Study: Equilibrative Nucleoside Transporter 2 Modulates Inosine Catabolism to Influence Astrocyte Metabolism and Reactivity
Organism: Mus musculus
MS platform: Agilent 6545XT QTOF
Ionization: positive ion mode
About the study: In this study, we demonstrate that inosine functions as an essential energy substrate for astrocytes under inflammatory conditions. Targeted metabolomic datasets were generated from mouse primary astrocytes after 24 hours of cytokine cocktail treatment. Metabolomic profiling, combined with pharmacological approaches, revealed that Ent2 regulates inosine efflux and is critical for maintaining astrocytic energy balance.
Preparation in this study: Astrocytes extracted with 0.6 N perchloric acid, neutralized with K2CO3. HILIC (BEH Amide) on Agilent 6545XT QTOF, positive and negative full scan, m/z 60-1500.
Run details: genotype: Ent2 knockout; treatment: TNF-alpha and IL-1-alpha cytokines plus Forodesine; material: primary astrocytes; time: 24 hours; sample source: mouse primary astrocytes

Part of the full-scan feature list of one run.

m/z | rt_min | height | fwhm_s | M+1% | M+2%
218.942 | 3.30 | 4.0e2 | 2 | - | -
474.800 | 3.30 | 3.5e2 | 2 | - | -
804.671 | 3.31 | 1.6e3 | 3 | 43 | 96
472.804 | 3.31 | 1.4e3 | 5 | - | -
584.813 | 3.31 | 1.3e3 | 5 | - | -
904.642 | 3.31 | 1.1e3 | 3 | 41 | -
292.881 | 3.31 | 6.9e2 | 6 | - | -
1000.623 | 3.31 | 6.5e2 | 3 | 63 | -
488.835 | 3.31 | 6.2e2 | 6 | - | -
572.779 | 3.31 | 5.7e2 | 5 | - | -
854.657 | 3.31 | 5.6e2 | 2 | - | -
953.632 | 3.31 | 5.4e2 | 3 | - | -
756.681 | 3.31 | 5.4e2 | 2 | - | -
586.811 | 3.31 | 5.2e2 | 7 | - | -
784.704 | 3.31 | 5.0e2 | 3 | - | -
757.678 | 3.31 | 4.4e2 | 2 | - | -
194.905 | 3.31 | 4.1e2 | 3 | - | -
724.722 | 3.31 | 3.8e2 | 2 | - | -
1004.608 | 3.31 | 3.6e2 | 2 | - | -
755.681 | 3.31 | 3.4e2 | 2 | - | -
918.678 | 3.31 | 3.0e2 | 2 | - | -
768.728 | 3.32 | 9.2e2 | 5 | - | -
670.753 | 3.32 | 9.0e2 | 5 | - | -
1002.619 | 3.32 | 8.8e2 | 3 | - | -
1098.600 | 3.32 | 7.9e2 | 5 | 57 | -
903.645 | 3.32 | 7.2e2 | 3 | - | -
866.707 | 3.32 | 7.1e2 | 6 | - | -
902.647 | 3.32 | 6.8e2 | 4 | - | -
932.667 | 3.32 | 6.5e2 | 4 | - | -
722.724 | 3.32 | 6.3e2 | 3 | - | -
834.689 | 3.32 | 6.1e2 | 3 | 74 | -
736.713 | 3.32 | 5.0e2 | 3 | - | -
952.633 | 3.32 | 4.9e2 | 2 | - | -
931.669 | 3.32 | 4.6e2 | 3 | - | -
1031.642 | 3.32 | 3.7e2 | 3 | - | -
1100.596 | 3.33 | 1.2e3 | 4 | 40 | 46
785.702 | 3.33 | 6.9e2 | 3 | 65 | -
884.677 | 3.33 | 5.0e2 | 4 | - | -
1079.632 | 3.33 | 3.6e2 | 2 | 81 | -
934.665 | 3.33 | 3.5e2 | 2 | - | -
